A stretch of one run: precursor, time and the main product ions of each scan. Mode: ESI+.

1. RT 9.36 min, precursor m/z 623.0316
623.0342 [100] 559.0201 [7] 558.0198 [24]
541.0090 [10] 540.0073 [95] 478.9895 [6]
477.9881 [38] 475.9971 [25] 457.9802 [7]
455.9897 [22] 415.9734 [20] 413.9762 [17]
393.9715 [28] 351.9592 [6] 331.9543 [10]
329.9610 [6] 289.9435 [7] 181.1185 [5]

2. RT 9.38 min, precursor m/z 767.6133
767.6096 [8] 412.3654 [4] 326.1606 [13]
309.1510 [18] 308.1488 [100] 306.1355 [7]
290.1388 [16] 280.1531 [11] 262.1442 [11]
244.1344 [10] 234.1499 [4]

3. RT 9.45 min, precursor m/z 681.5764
679.4825 [10] 523.3840 [13] 440.3560 [32]
439.3532 [18] 422.3503 [9] 421.3478 [9]
411.3555 [13] 283.1393 [12] 282.1331 [49]
280.1178 [39] 264.1209 [100] 263.1115 [11]
262.1087 [72] 219.1713 [13] 190.1268 [13]
149.0941 [9] 121.1029 [9] 107.0863 [9]

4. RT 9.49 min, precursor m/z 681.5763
577.4243 [8] 523.3864 [7] 440.3618 [16]
439.3583 [9] 438.3441 [5] 437.3417 [7]
422.3507 [8] 421.3506 [8] 283.1409 [14]
282.1340 [41] 265.1274 [13] 264.1237 [100]
262.1061 [11] 236.1339 [7] 192.1393 [20]
190.1213 [13] 175.1506 [6] 145.1007 [7]

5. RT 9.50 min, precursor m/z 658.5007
658.5064 [100] 656.5426 [2] 656.4900 [4]
569.4578 [3] 547.3821 [10] 546.3766 [33]
434.2514 [15] 416.2500 [3] 322.1263 [3]
265.1237 [3] 265.0647 [2] 264.1286 [4]
239.0893 [3] 231.1015 [3] 227.0911 [7]
225.0794 [4] 191.1790 [2] 175.1524 [4]

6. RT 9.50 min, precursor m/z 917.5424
917.5410 [43] 902.5611 [16] 901.5433 [30]
801.4592 [23] 789.4152 [16] 609.2660 [19]
605.2336 [25] 594.2782 [31] 593.2742 [100]
592.2653 [47] 591.2632 [37] 548.2805 [21]
534.2554 [21] 533.2561 [34] 521.2462 [26]
520.2485 [46] 519.2413 [15] 492.2515 [17]

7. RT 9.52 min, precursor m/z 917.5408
917.5438 [79] 902.5497 [33] 901.5416 [64]
899.5344 [35] 883.5411 [29] 802.4619 [24]
801.4644 [35] 705.3271 [24] 623.2482 [33]
607.2528 [33] 605.2413 [32] 594.2768 [25]
593.2773 [100] 592.2681 [34] 591.2599 [45]
548.2790 [44] 533.2541 [60] 520.2439 [70]

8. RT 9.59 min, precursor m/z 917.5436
917.5483 [55] 902.5460 [26] 901.5440 [31]
899.5380 [23] 745.3569 [52] 705.3248 [22]
641.2555 [21] 624.2555 [24] 623.2510 [44]
609.2773 [21] 606.2731 [20] 594.2833 [34]
593.2785 [75] 592.2628 [62] 591.2562 [48]
533.2485 [22] 520.2435 [100] 519.2349 [20]

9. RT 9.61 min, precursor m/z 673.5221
497.3749 [5] 338.2444 [6] 337.2335 [48]
336.1268 [4] 285.1827 [4] 281.2104 [5]
266.1815 [6] 265.1774 [16] 227.1071 [4]
209.1566 [5] 205.1244 [5] 193.1195 [55]
181.1206 [10] 179.1034 [5] 178.0895 [7]
177.0876 [100] 165.0921 [36] 163.1150 [5]

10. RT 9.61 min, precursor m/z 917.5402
917.5397 [81] 915.5229 [18] 902.5521 [20]
901.5395 [18] 747.3649 [17] 746.3545 [41]
745.3568 [100] 623.2478 [15] 609.2681 [17]
607.2566 [18] 606.2834 [24] 594.2737 [15]
593.2755 [47] 592.2634 [14] 591.2583 [15]
575.2698 [13] 520.2448 [44] 519.2390 [19]

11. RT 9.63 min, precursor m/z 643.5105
497.3818 [16] 338.2394 [11] 337.2330 [34]
193.1207 [49] 178.0932 [10] 177.0875 [100]

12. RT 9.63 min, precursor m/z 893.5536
893.5565 [10] 616.2609 [7] 615.2576 [16]
541.2489 [5] 540.2426 [33] 539.2404 [100]

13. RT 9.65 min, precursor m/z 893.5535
893.5541 [11] 616.2593 [7] 615.2539 [17]
541.2437 [7] 540.2443 [33] 539.2388 [100]

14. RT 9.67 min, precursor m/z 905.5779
905.5699 [81] 903.5631 [17] 902.5483 [7]
885.5441 [11] 883.5297 [15] 629.3015 [7]
628.2847 [39] 627.2812 [100] 626.2767 [34]
625.2498 [7] 609.2564 [8] 594.2675 [11]
593.2708 [21] 592.2803 [9] 569.2782 [6]
568.2717 [11] 567.2579 [69] 533.2470 [8]

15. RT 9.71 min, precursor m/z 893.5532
893.5590 [12] 616.2615 [5] 615.2577 [15]
541.2437 [6] 540.2466 [32] 539.2418 [100]
362.1598 [4]

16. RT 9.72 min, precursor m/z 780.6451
777.5616 [7] 735.5941 [13] 720.5153 [9]
719.5263 [16] 522.4061 [25] 521.3897 [20]
493.4069 [7] 435.2203 [12] 412.3648 [6]
411.3635 [10] 409.2710 [40] 392.2633 [12]
391.2608 [100] 363.2711 [8] 279.1298 [7]
277.1794 [24] 251.1367 [12] 165.0884 [7]

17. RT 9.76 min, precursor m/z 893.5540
893.5555 [12] 616.2596 [5] 615.2596 [12]
541.2441 [7] 540.2427 [32] 539.2419 [100]
436.2307 [5] 380.1717 [6] 362.1612 [12]

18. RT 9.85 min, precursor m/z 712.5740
423.3635 [25] 422.3521 [9] 421.3369 [13]
405.3536 [33] 313.1294 [14] 295.1157 [15]
257.0612 [23] 240.0587 [14] 239.0547 [100]
221.0467 [14] 195.0667 [8] 191.1783 [13]
177.0569 [12] 176.1501 [12] 175.1503 [22]
149.0604 [36] 111.0814 [10] 105.0734 [10]

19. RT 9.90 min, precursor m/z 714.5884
423.3627 [70] 406.3506 [36] 405.3516 [100]
297.1320 [16] 295.2433 [15] 241.0696 [81]
239.0548 [38] 223.0541 [27] 221.0440 [20]
201.1628 [14] 197.0778 [16] 191.1775 [35]
189.1640 [23] 176.1508 [17] 175.1467 [54]
169.0495 [22] 151.0762 [17] 109.1028 [15]

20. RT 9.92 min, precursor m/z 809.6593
807.6116 [7] 393.2052 [6] 392.2003 [15]
337.1483 [12] 336.1437 [100] 335.1457 [6]
334.1290 [13] 318.1302 [13] 316.1197 [8]
308.1400 [7] 292.1545 [8] 291.1359 [10]
290.1390 [43] 272.1321 [9] 246.1440 [12]
244.1333 [15] 229.1554 [8] 161.1299 [7]

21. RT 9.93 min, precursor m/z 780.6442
736.5933 [20] 735.5899 [46] 651.5292 [17]
522.4010 [27] 521.3946 [89] 437.3403 [9]
410.2795 [18] 409.2663 [59] 393.2684 [12]
392.2685 [27] 391.2619 [100] 363.2598 [10]
336.1498 [26] 297.1516 [10] 290.1376 [20]
279.1326 [36] 233.1286 [21] 203.1845 [9]

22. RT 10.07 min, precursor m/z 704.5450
704.5419 [30] 546.4096 [14] 462.2839 [23]
435.3034 [30] 434.2962 [47] 416.2786 [16]
351.1577 [13] 350.1571 [43] 323.1694 [25]
322.1642 [100] 305.1578 [14] 304.1554 [96]
286.1422 [77] 276.1643 [17] 245.1127 [20]
240.1376 [12] 190.1214 [60] 188.1101 [12]

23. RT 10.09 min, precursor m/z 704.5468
704.5419 [18] 593.4173 [12] 592.4249 [10]
462.2824 [41] 435.2885 [17] 434.2880 [41]
368.1704 [10] 350.1599 [63] 322.1627 [100]
305.1615 [12] 304.1530 [56] 286.1441 [70]
276.1576 [29] 263.1266 [10] 245.1189 [22]
235.1314 [13] 191.1284 [11] 190.1232 [42]

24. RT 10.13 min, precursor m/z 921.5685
921.5656 [74] 919.5499 [39] 905.5677 [14]
904.5578 [41] 903.5563 [100] 901.5531 [13]
693.3160 [18] 692.3171 [27] 691.3113 [51]
679.3085 [27] 673.2909 [13] 641.2564 [13]
635.2875 [17] 622.2343 [13] 621.2341 [22]
594.2747 [23] 593.2731 [60] 591.2665 [15]

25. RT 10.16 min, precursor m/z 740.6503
482.3731 [4] 440.3585 [13] 439.3556 [35]
423.3520 [9] 422.3492 [38] 421.3462 [100]
411.3653 [5] 409.3142 [6] 408.3135 [6]
405.3671 [5] 219.1732 [4] 219.1060 [5]
215.1420 [8] 203.1782 [6] 189.1659 [7]
175.1475 [4] 161.1335 [7] 149.1343 [4]

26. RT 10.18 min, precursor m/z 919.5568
919.5573 [47] 904.5613 [10] 903.5569 [19]
902.5506 [15] 901.5489 [16] 693.3167 [10]
692.3143 [41] 691.3130 [100] 679.3106 [14]
673.3044 [23] 635.2909 [13] 622.2382 [13]
621.2349 [25] 609.2672 [16] 608.2601 [11]
593.2766 [34] 591.2605 [14] 520.2422 [10]

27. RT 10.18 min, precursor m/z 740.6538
440.3633 [17] 439.3572 [26] 422.3463 [23]
421.3478 [100] 259.2106 [4] 189.1622 [4]
187.1453 [7] 137.1329 [4] 135.1196 [4]

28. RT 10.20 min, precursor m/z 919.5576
919.5595 [71] 917.5448 [24] 904.5619 [17]
903.5679 [27] 902.5507 [24] 901.5474 [38]
692.3162 [53] 691.3116 [100] 673.3006 [23]
636.2892 [16] 635.2849 [21] 609.2711 [18]
608.2621 [16] 594.2797 [22] 593.2747 [57]
592.2715 [15] 591.2578 [28] 520.2446 [17]

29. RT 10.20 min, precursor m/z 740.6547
482.3825 [7] 440.3575 [10] 439.3571 [42]
422.3488 [37] 421.3458 [100] 408.3154 [6]
203.1850 [4] 175.1476 [4] 173.1310 [5]
121.1011 [5]

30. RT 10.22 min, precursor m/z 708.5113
665.4620 [5] 664.4561 [18] 663.4540 [48]
609.3966 [8] 608.3932 [36] 607.3905 [81]
553.3358 [8] 552.3311 [34] 551.3273 [100]
496.2678 [30] 495.2656 [87] 440.2084 [5]
439.2058 [15] 423.3623 [6]

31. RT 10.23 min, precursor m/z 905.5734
905.5836 [100] 903.5583 [42] 902.5645 [10]
887.5524 [12] 628.2529 [8] 627.2451 [33]
626.2700 [8] 625.2710 [22] 610.2596 [9]
609.2660 [28] 608.2598 [11] 594.2687 [11]
593.2725 [33] 592.2556 [13] 591.2604 [16]
533.2452 [7] 520.2498 [7] 515.2314 [8]

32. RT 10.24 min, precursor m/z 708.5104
665.4584 [5] 664.4562 [22] 663.4523 [46]
609.3964 [7] 608.3945 [31] 607.3898 [79]
553.3349 [6] 552.3311 [33] 551.3275 [100]
497.2691 [4] 496.2682 [29] 495.2647 [99]
440.2036 [5] 439.2014 [18]

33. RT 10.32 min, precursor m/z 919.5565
919.5671 [100] 917.5695 [50] 902.5309 [27]
642.2973 [34] 641.3051 [75] 640.2869 [51]
639.2796 [78] 622.2692 [23] 609.2595 [18]
607.2622 [38] 593.2769 [32] 591.2527 [31]
580.2689 [22] 579.2651 [61] 578.2864 [30]
567.2482 [19] 565.2448 [18] 519.2350 [24]

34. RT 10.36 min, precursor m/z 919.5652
919.5626 [95] 917.5723 [58] 901.5450 [28]
641.2928 [58] 640.2834 [54] 639.2769 [100]
622.2840 [23] 620.2664 [21] 593.2783 [30]
591.2610 [28] 581.2766 [34] 580.2661 [33]
579.2595 [88] 578.2828 [28] 565.2383 [27]
536.2385 [20] 535.2301 [23] 519.2323 [18]

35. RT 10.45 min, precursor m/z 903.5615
903.5545 [74] 901.5367 [39] 885.5475 [20]
675.3221 [32] 626.2651 [26] 625.2675 [49]
624.2505 [48] 623.2446 [84] 622.2445 [32]
609.2605 [17] 608.2561 [40] 607.2521 [100]
593.2735 [19] 565.2382 [20] 564.2314 [26]
563.2326 [76] 547.2310 [19] 520.2493 [19]

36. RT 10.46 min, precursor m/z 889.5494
889.5461 [100] 887.5562 [28] 886.5652 [15]
871.5334 [9] 613.2559 [21] 612.2534 [50]
611.2498 [93] 610.2518 [33] 609.2686 [12]
608.2645 [9] 595.2834 [11] 594.2767 [48]
593.2702 [99] 592.2689 [28] 552.2335 [25]
551.2270 [45] 535.2662 [9] 534.2496 [10]

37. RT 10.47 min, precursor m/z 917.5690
917.5591 [100] 901.5337 [42] 886.5557 [30]
885.5532 [66] 641.2826 [23] 640.2847 [41]
639.2802 [97] 622.2687 [19] 607.2558 [63]
606.2566 [19] 591.2687 [23] 580.2642 [31]
579.2645 [69] 578.2844 [43] 565.2417 [38]
563.2614 [19] 520.2430 [23] 503.2390 [27]

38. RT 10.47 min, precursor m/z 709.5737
709.5713 [100] 690.5423 [17] 551.3293 [23]
495.2592 [19] 435.3222 [20] 425.3618 [16]
407.3292 [16] 317.2060 [14] 271.2020 [20]
267.1950 [19] 217.1551 [39] 189.1633 [66]
175.1481 [37] 173.1327 [24] 161.1332 [25]
159.1177 [15] 135.1147 [18] 121.0976 [16]

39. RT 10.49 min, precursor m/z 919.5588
919.5594 [100] 917.5751 [38] 902.5512 [33]
901.5455 [37] 886.5580 [26] 885.5508 [27]
640.2841 [39] 639.2806 [60] 622.2789 [44]
607.2557 [48] 604.2686 [29] 591.2599 [29]
579.2601 [58] 578.2900 [82] 563.2649 [39]
506.2690 [34] 503.2461 [23] 477.2639 [32]

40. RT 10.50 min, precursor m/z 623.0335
623.0313 [96] 621.4428 [16] 558.0204 [30]
541.0056 [20] 540.0027 [100] 477.9950 [34]
457.9840 [11] 455.9832 [17] 413.9753 [18]
395.9714 [9] 393.9724 [19] 331.9529 [26]
309.9545 [12] 289.9450 [19] 287.9551 [10]
195.1054 [12] 151.1138 [10] 123.1179 [10]

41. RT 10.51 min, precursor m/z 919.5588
919.5576 [100] 917.5749 [48] 901.5475 [27]
885.5514 [36] 640.2855 [36] 639.2823 [61]
622.2806 [38] 608.2561 [22] 607.2543 [47]
606.2524 [22] 591.2625 [30] 580.2661 [34]
579.2628 [57] 578.2888 [57] 563.2650 [27]
506.2674 [33] 503.2431 [28] 477.2628 [25]

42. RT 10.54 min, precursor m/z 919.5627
919.5588 [65] 917.5784 [81] 886.5502 [27]
885.5456 [40] 640.2851 [38] 639.2838 [100]
622.2791 [24] 608.2639 [23] 607.2510 [49]
591.2617 [20] 580.2603 [48] 579.2634 [59]
578.2935 [18] 565.2430 [42] 552.2686 [34]
536.2325 [18] 521.2494 [22] 503.2504 [26]

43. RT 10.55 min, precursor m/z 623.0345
623.0356 [100] 571.5433 [12] 558.0182 [43]
541.0083 [26] 540.0111 [89] 478.9893 [27]
477.9908 [34] 477.0051 [14] 475.9972 [26]
455.9895 [39] 415.9691 [15] 414.9606 [13]
413.9808 [35] 393.9703 [41] 331.9501 [25]
247.9299 [14] 220.0674 [12] 204.9739 [14]

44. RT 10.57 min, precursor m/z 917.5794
917.5765 [100] 886.5597 [34] 885.5566 [58]
641.2921 [27] 640.2808 [64] 639.2835 [75]
608.2596 [37] 607.2610 [55] 606.2342 [22]
591.2626 [21] 580.2727 [29] 579.2567 [69]
578.2805 [31] 565.2435 [30] 552.2729 [44]
536.2410 [23] 535.2491 [20] 503.2408 [33]

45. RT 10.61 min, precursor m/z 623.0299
623.0294 [65] 558.0219 [22] 541.0128 [14]
540.0083 [100] 477.9847 [27] 475.9936 [19]
455.9892 [22] 440.3684 [11] 439.3520 [13]
435.9839 [10] 415.9810 [14] 413.9778 [19]
393.9695 [24] 391.9820 [9] 353.9539 [10]
351.9604 [10] 247.9273 [8] 168.0072 [8]

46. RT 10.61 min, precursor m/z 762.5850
762.5900 [100] 759.5698 [8] 660.5275 [11]
651.4640 [13] 650.4560 [19] 632.4740 [7]
606.4775 [12] 604.4681 [11] 538.3427 [11]
492.3301 [9] 475.3219 [7] 439.3540 [8]
437.2734 [8] 423.3649 [12] 288.1241 [13]
189.1618 [13] 163.1482 [8] 149.1358 [7]

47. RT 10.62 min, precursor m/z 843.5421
567.2504 [8] 566.2501 [22] 565.3314 [5]
565.2444 [100] 521.2555 [13] 504.2498 [20]
503.2455 [53]

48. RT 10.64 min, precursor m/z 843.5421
843.5398 [5] 567.2491 [10] 566.2514 [37]
565.2450 [100] 522.2541 [5] 521.2588 [17]
505.2452 [4] 504.2475 [16] 503.2434 [66]

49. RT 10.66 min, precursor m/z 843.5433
843.5370 [10] 567.2482 [8] 566.2451 [45]
565.2426 [100] 522.2656 [5] 521.2562 [9]
505.2538 [6] 504.2448 [17] 503.2428 [50]

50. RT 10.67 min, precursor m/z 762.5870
762.5839 [100] 759.6571 [10] 651.4642 [13]
650.4612 [27] 538.3403 [21] 494.3418 [13]
492.3497 [9] 436.2711 [9] 408.2098 [12]
382.2240 [8] 334.1217 [7] 327.2728 [8]
324.1516 [7] 317.1955 [7] 306.1359 [14]
279.1978 [7] 278.1383 [8] 229.1963 [7]

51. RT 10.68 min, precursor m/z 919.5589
919.5532 [59] 917.5687 [12] 901.5581 [10]
679.2972 [10] 678.3045 [11] 677.2870 [51]
659.2869 [17] 622.2602 [14] 607.2547 [9]
606.2855 [10] 592.2660 [38] 591.2609 [100]
565.2436 [13] 532.2319 [11] 504.2513 [15]
503.2460 [13] 476.2534 [10] 147.0826 [11]

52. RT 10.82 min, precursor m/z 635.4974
635.4980 [41] 633.4816 [6] 619.5005 [10]
618.4938 [42] 617.4934 [100] 593.4931 [4]
592.0272 [5] 575.2294 [4] 421.3454 [7]
367.2647 [5] 279.2391 [5] 210.1142 [5]
205.2052 [4] 189.1615 [10] 175.1506 [12]
156.0635 [5] 133.0999 [4] 105.0686 [5]

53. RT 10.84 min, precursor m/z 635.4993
635.5025 [16] 619.4938 [9] 618.4924 [21]
617.4869 [100] 293.2274 [6] 206.1005 [4]
192.1004 [4] 181.1601 [5] 175.1457 [6]
149.0981 [5] 137.1351 [5]

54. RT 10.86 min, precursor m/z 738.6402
735.5657 [5] 497.3354 [5] 425.3784 [6]
424.3664 [30] 423.3606 [100] 421.3517 [6]
395.3654 [4] 339.2623 [4] 271.2215 [11]
233.1944 [6] 226.2256 [5] 203.1743 [9]
201.0932 [4] 191.1764 [5] 187.1440 [4]
159.0802 [4] 149.1357 [5] 133.0975 [5]

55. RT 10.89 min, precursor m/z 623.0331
623.0255 [96] 621.4017 [12] 558.0237 [27]
540.0057 [100] 477.9942 [16] 475.9987 [15]
455.9871 [17] 433.9721 [15] 415.9707 [20]
413.9689 [12] 393.9681 [20] 371.9590 [14]
331.9510 [21] 329.9485 [12] 289.9453 [14]
287.9465 [17] 265.9483 [12] 161.1286 [13]

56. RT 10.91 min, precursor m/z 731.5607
731.5561 [100] 717.5906 [6] 661.5245 [7]
645.6312 [5] 475.3154 [23] 345.2603 [5]
335.2259 [6] 293.2099 [7] 274.2141 [6]
203.1752 [4] 196.1366 [4] 195.0607 [5]
188.1497 [4] 173.1337 [5] 162.1327 [6]
158.9939 [6] 137.1043 [5] 124.0753 [6]

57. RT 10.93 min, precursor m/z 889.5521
887.5641 [37] 871.5371 [4] 613.2610 [5]
612.2540 [18] 611.2513 [42] 610.2380 [11]
609.2674 [4] 595.2513 [8] 594.2432 [36]
593.2396 [100] 592.2736 [6] 575.2614 [5]
562.2239 [6] 561.2165 [9] 551.2300 [6]
534.2162 [5] 533.2204 [25]

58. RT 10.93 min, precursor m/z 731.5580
731.5530 [100] 715.5496 [8] 615.5358 [7]
475.3184 [18] 437.3617 [8] 413.3590 [7]
337.1752 [7] 312.2549 [6] 299.1111 [7]
294.2102 [11] 293.2065 [16] 268.2027 [6]
249.1059 [7] 217.1599 [6] 209.1179 [7]
205.1266 [7] 127.0745 [9] 105.0732 [7]

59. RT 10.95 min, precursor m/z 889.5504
887.5619 [11] 886.5410 [5] 871.5502 [4]
612.2530 [15] 611.2486 [40] 610.2405 [9]
595.2486 [6] 594.2433 [34] 593.2402 [100]
575.2601 [5] 561.2080 [6] 551.2343 [5]
533.2155 [20]

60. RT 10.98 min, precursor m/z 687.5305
687.5374 [100] 685.4645 [5] 654.4983 [4]
483.3159 [4] 461.3410 [4] 460.3255 [19]
459.3228 [84] 411.3210 [5] 392.2713 [4]
341.2838 [5] 288.1995 [4] 222.0797 [3]
209.1117 [4] 205.1540 [4] 176.1161 [4]
163.1499 [4] 153.0542 [4]

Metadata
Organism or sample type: Atta texana
Mass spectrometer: maXis
Extract: dichloromethane-methanol (2:1)
Material: fungus garden
Method: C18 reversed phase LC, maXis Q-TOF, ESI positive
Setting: fungus garden layer D
Data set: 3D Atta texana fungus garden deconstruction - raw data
